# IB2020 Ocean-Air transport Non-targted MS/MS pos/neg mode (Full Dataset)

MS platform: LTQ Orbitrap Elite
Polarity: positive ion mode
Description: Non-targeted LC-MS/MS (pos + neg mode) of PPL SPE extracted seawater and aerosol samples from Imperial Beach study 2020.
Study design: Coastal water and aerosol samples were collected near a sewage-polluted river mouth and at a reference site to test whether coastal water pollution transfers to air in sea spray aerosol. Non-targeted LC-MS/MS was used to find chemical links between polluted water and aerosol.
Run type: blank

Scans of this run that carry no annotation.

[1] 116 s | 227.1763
227.1749(1.00)
209.1642(0.35)
117.1379(0.02)
100.1116(0.58)
90.9764(0.03)

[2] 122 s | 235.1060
235.1046(1.00)
211.9258(0.03)
207.0522(0.06)
151.0385(0.50)
111.0531(0.18)
80.0931(0.02)

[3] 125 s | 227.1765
227.1749(1.00)
209.1644(0.41)
155.8301(0.03)
100.1116(0.64)
95.0856(0.03)
90.9764(0.04)

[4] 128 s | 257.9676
257.9661(0.15)
252.9615(0.19)
234.9509(1.00)

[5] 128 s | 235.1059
235.1048(1.00)
207.0524(0.04)
207.0307(0.04)
204.1863(0.03)
151.0385(0.49)
111.0532(0.17)
91.9333(0.02)

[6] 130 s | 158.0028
158.0025(0.06)
125.0022(1.00)
106.9916(0.15)
97.0072(0.18)

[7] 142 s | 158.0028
158.0023(0.06)
125.0021(1.00)
106.9915(0.15)
97.0071(0.19)

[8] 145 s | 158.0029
158.0031(0.07)
125.0022(1.00)
106.9915(0.18)
97.0072(0.19)

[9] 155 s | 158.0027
158.0029(0.07)
125.0019(1.00)
106.9913(0.15)
97.0070(0.18)

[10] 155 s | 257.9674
257.9660(0.16)
252.9614(0.26)
234.9508(1.00)
110.0285(0.05)

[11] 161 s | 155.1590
155.1586(1.00)
121.0976(0.73)
92.0600(0.27)
91.0538(0.15)

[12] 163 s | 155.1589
155.1586(1.00)
121.0976(0.76)
92.0600(0.29)
91.0538(0.16)

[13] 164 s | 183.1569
183.1566(0.07)
177.9790(0.05)
165.1460(1.00)
159.9689(0.10)
155.9741(0.06)
131.9738(0.12)
113.9635(0.06)
105.0327(0.04)

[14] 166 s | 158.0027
158.0026(0.07)
125.0022(1.00)
106.9916(0.16)
97.0072(0.19)

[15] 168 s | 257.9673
257.9663(0.14)
252.9617(0.24)
234.9509(1.00)
234.9299(0.05)
149.9905(0.05)

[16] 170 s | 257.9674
257.9664(0.19)
252.9615(0.23)
234.9509(1.00)

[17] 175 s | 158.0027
158.0028(0.08)
125.0020(1.00)
106.9914(0.16)
97.0071(0.19)

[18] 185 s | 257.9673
257.9667(0.18)
252.9616(0.28)
234.9510(1.00)
213.8109(0.04)

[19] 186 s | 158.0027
158.0022(0.06)
125.0021(1.00)
106.9915(0.15)
97.0072(0.20)

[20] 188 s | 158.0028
158.0021(0.07)
125.0020(1.00)
106.9915(0.15)
97.0071(0.18)

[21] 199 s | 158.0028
158.0022(0.07)
125.0020(1.00)
106.9915(0.16)
97.0071(0.18)

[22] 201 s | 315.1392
315.1394(0.73)
193.1024(1.00)
171.1203(0.31)
149.1119(0.06)
127.1309(0.09)

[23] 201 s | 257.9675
257.9655(0.22)
252.9612(0.28)
234.9511(1.00)
87.0784(0.05)
66.9792(0.05)

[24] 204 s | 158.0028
158.0022(0.07)
125.0020(1.00)
106.9914(0.14)
97.0071(0.21)

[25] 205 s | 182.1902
182.1899(1.00)
176.9802(0.31)
174.9841(0.03)
100.1115(0.02)

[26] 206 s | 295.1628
295.1624(1.00)
288.8896(0.01)
277.1505(0.03)
231.7794(0.01)
209.8650(0.02)
205.8045(0.01)
177.8932(0.01)
173.1257(0.27)
172.1238(0.24)
171.1203(0.25)
148.0322(0.02)
109.9700(0.01)
87.9177(0.01)
62.0325(0.01)

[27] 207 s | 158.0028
158.0022(0.07)
125.0021(1.00)
106.9915(0.17)
97.0071(0.20)

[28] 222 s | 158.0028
158.0028(0.07)
134.9720(0.05)
125.0022(1.00)
106.9916(0.16)
97.0072(0.19)

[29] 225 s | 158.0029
158.0019(0.07)
134.9720(0.05)
125.0020(1.00)
106.9915(0.17)
97.0071(0.17)

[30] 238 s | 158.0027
158.0016(0.08)
134.9721(0.13)
125.0020(1.00)
106.9915(0.16)
97.0070(0.19)

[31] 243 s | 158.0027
158.0029(0.07)
134.9723(0.22)
125.0022(1.00)
116.9613(0.04)
106.9916(0.16)
97.0073(0.19)

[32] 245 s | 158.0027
158.0027(0.08)
152.9830(0.04)
134.9720(0.31)
125.0021(1.00)
116.9614(0.06)
106.9915(0.15)
97.0071(0.18)

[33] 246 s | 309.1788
309.1779(1.00)
277.1517(0.01)
187.1414(0.33)
186.1393(0.34)
185.1358(0.29)

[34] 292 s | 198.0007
198.0010(0.78)
192.9640(1.00)
192.9484(0.73)
180.1377(0.83)
132.0281(0.29)
130.0572(0.31)
124.9070(0.38)
113.0699(0.36)
70.9637(0.30)
65.9429(0.29)
65.0223(0.30)
64.0152(0.39)

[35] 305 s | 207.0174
184.0015(0.31)
156.9893(0.11)
133.9742(1.00)
130.8627(0.06)
115.9635(0.51)

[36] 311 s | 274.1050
274.1043(0.06)
251.0885(1.00)
182.9895(0.75)
166.9947(0.55)

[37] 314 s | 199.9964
194.9430(1.00)
177.0345(0.06)
158.9709(0.09)
112.0268(0.06)
104.0944(0.06)
98.9905(0.05)
88.0755(0.06)
65.9737(0.05)
61.9475(0.05)
53.0482(0.06)

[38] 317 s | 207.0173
184.0014(0.37)
165.9917(0.10)
156.9914(0.16)
133.9744(1.00)
115.9636(0.65)
115.0278(0.07)

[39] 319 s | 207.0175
184.0019(0.25)
165.9903(0.12)
156.9909(0.09)
133.9743(1.00)
115.9637(0.70)
110.8892(0.05)
100.8547(0.06)
97.0845(0.06)
89.8735(0.05)
86.9348(0.06)
77.9880(0.06)
65.0019(0.06)
60.8999(0.05)

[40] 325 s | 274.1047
274.1059(0.05)
269.1004(0.06)
251.0882(1.00)
182.9895(0.77)
166.9946(0.60)

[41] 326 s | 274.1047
274.1046(0.07)
251.0884(1.00)
201.0000(0.04)
182.9895(0.85)
166.9946(0.64)

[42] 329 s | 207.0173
184.0013(0.28)
165.9912(0.11)
165.9791(0.04)
156.9900(0.11)
137.1707(0.04)
133.9742(1.00)
115.9637(0.57)

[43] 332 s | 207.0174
184.0011(0.40)
165.9906(0.10)
161.0959(0.05)
156.9911(0.12)
133.9744(1.00)
115.9638(0.71)
105.1160(0.05)
88.9402(0.05)
87.0107(0.05)
83.0906(0.05)
81.9354(0.05)

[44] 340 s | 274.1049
274.1033(0.09)
251.0885(1.00)
182.9895(0.78)
166.9947(0.65)

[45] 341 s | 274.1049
274.1030(0.07)
269.0992(0.05)
251.0885(1.00)
182.9895(0.75)
173.0052(0.05)
166.9948(0.64)

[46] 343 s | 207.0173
184.0009(0.38)
175.0002(0.05)
165.9910(0.16)
156.9895(0.14)
133.9741(1.00)
118.1392(0.04)
115.9636(0.65)
109.9121(0.05)
97.0780(0.04)
81.9524(0.04)
78.0905(0.05)

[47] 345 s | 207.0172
201.0116(0.05)
184.0010(0.41)
180.9674(0.04)
165.9902(0.12)
156.9896(0.15)
147.1159(0.07)
138.9801(0.07)
133.9742(1.00)
125.8780(0.06)
115.9635(0.74)
89.0985(0.05)
82.9405(0.05)
64.0179(0.05)
61.9585(0.05)

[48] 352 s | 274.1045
274.1014(0.07)
269.1013(0.04)
251.0884(1.00)
182.9895(0.75)
166.9946(0.61)

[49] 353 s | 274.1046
274.1032(0.04)
269.0997(0.05)
251.0882(1.00)
201.0002(0.04)
182.9894(0.78)
168.9737(0.05)
166.9946(0.68)

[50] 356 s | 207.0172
184.0008(0.28)
165.9900(0.13)
156.9899(0.12)
133.9741(1.00)
115.9636(0.58)
97.9501(0.04)

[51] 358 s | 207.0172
184.0009(0.35)
165.9911(0.13)
156.9910(0.11)
133.9743(1.00)
115.9637(0.69)

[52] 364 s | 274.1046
274.1035(0.06)
269.0981(0.05)
251.0882(1.00)
182.9894(0.79)
166.9946(0.62)

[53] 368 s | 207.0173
184.0010(0.29)
165.9900(0.11)
156.9904(0.15)
133.9742(1.00)
115.9637(0.70)

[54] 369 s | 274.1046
274.1034(0.08)
269.0988(0.05)
251.0883(1.00)
206.0052(0.05)
200.9996(0.05)
182.9894(0.96)
166.9946(0.57)

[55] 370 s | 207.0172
207.0168(0.06)
184.0012(0.37)
165.9907(0.10)
156.9898(0.15)
133.9742(1.00)
129.9495(0.05)
115.9636(0.55)

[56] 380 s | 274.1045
274.1060(0.07)
269.0980(0.07)
251.0883(1.00)
182.9894(0.85)
173.0053(0.05)
166.9947(0.65)

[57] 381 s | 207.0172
184.0012(0.41)
165.9910(0.13)
156.9903(0.16)
133.9742(1.00)
115.9636(0.69)

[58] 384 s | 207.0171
207.0158(0.05)
184.0009(0.36)
165.9902(0.16)
156.9908(0.12)
133.9742(1.00)
115.9637(0.59)

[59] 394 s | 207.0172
184.0009(0.29)
165.9908(0.10)
156.9902(0.15)
133.9742(1.00)
115.9637(0.60)

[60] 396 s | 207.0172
207.0159(0.05)
184.0010(0.34)
165.9900(0.12)
156.9900(0.15)
133.9743(1.00)
115.9637(0.62)

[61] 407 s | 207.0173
207.0165(0.05)
184.0010(0.30)
165.9896(0.12)
156.9900(0.12)
133.9741(1.00)
115.9636(0.66)

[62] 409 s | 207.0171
207.0170(0.05)
184.0013(0.43)
165.9901(0.14)
156.9898(0.14)
133.9743(1.00)
115.9637(0.72)

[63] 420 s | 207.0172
184.0012(0.34)
165.9904(0.12)
156.9900(0.14)
133.9742(1.00)
115.9636(0.55)

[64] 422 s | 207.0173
184.0010(0.35)
165.9908(0.14)
156.9903(0.14)
151.9844(0.05)
133.9742(1.00)
115.9637(0.71)

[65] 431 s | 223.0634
223.0634(1.00)
199.9961(0.19)
199.9299(0.40)
154.8694(0.08)
154.0928(0.08)
102.0426(0.09)
93.9427(0.08)
66.0094(0.08)
61.8899(0.09)
59.9136(0.08)
59.0060(0.09)
55.9800(0.08)
55.9368(0.07)

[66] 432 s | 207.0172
184.0011(0.31)
165.9904(0.10)
156.9904(0.13)
151.9847(0.05)
133.9743(1.00)
115.9636(0.57)

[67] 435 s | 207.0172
184.0011(0.39)
165.9901(0.13)
156.9899(0.13)
133.9742(1.00)
115.9637(0.66)

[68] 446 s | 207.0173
184.0011(0.30)
165.9908(0.10)
156.9903(0.12)
133.9743(1.00)
115.9637(0.60)

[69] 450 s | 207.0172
184.0011(0.32)
165.9905(0.13)
156.9899(0.12)
133.9743(1.00)
115.9637(0.55)

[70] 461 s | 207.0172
184.0011(0.39)
165.9910(0.12)
156.9902(0.18)
133.9743(1.00)
115.9637(0.61)

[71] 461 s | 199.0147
193.9988(1.00)
187.0544(0.57)
150.9678(0.50)
99.8651(0.86)
51.9535(0.50)

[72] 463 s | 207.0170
207.0163(0.05)
184.0011(0.35)
165.9905(0.15)
156.9903(0.16)
151.9846(0.04)
133.9742(1.00)
115.9636(0.57)

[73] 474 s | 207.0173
207.0161(0.05)
184.0010(0.40)
165.9902(0.11)
156.9899(0.16)
151.9841(0.04)
133.9743(1.00)
115.9637(0.68)

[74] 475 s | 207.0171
184.0011(0.39)
165.9901(0.15)
156.9901(0.17)
138.9801(0.04)
133.9743(1.00)
115.9637(0.72)

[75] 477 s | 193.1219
193.1216(1.00)
178.9631(0.08)
169.9898(0.80)
146.9739(0.32)
137.0591(0.07)

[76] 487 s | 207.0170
184.0009(0.35)
165.9900(0.12)
156.9902(0.17)
151.9837(0.04)
133.9741(1.00)
115.9635(0.69)

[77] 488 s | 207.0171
184.0009(0.34)
165.9901(0.11)
156.9902(0.15)
133.9742(1.00)
115.9636(0.61)

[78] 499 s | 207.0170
184.0011(0.33)
165.9904(0.15)
156.9901(0.14)
133.9742(1.00)
115.9636(0.71)

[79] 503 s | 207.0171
184.0011(0.41)
165.9908(0.14)
156.9899(0.16)
133.9743(1.00)
115.9637(0.64)

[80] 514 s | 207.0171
207.0156(0.05)
184.0010(0.36)
165.9904(0.12)
156.9901(0.17)
133.9742(1.00)
115.9636(0.58)

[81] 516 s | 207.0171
184.0012(0.41)
165.9906(0.16)
156.9901(0.22)
133.9742(1.00)
115.9637(0.73)

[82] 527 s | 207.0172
184.0009(0.34)
165.9903(0.13)
156.9902(0.19)
133.9742(1.00)
115.9636(0.63)

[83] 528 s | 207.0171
184.0011(0.31)
165.9905(0.12)
156.9901(0.18)
133.9742(1.00)
115.9637(0.65)

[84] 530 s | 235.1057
235.1059(1.00)
151.0388(0.54)
111.0534(0.21)

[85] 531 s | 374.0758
351.0598(0.24)
333.0491(0.10)
328.0438(1.00)
310.0326(0.11)

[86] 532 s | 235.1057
235.1056(1.00)
151.0387(0.46)
111.0533(0.18)

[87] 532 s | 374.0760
354.1595(0.05)
351.0603(0.23)
333.0496(0.08)
328.0439(1.00)
310.0336(0.12)

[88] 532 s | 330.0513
330.0511(0.11)
325.0457(1.00)
307.0352(0.52)

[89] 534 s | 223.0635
223.0632(1.00)
207.0321(0.10)
156.9996(0.04)
137.9574(0.04)
120.9804(0.05)
81.9885(0.04)

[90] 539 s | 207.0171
207.0173(0.05)
184.0011(0.32)
165.9907(0.14)
156.9902(0.16)
133.9743(1.00)
115.9636(0.66)

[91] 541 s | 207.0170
184.0008(0.35)
165.9900(0.12)
156.9899(0.13)
133.9741(1.00)
115.9635(0.63)
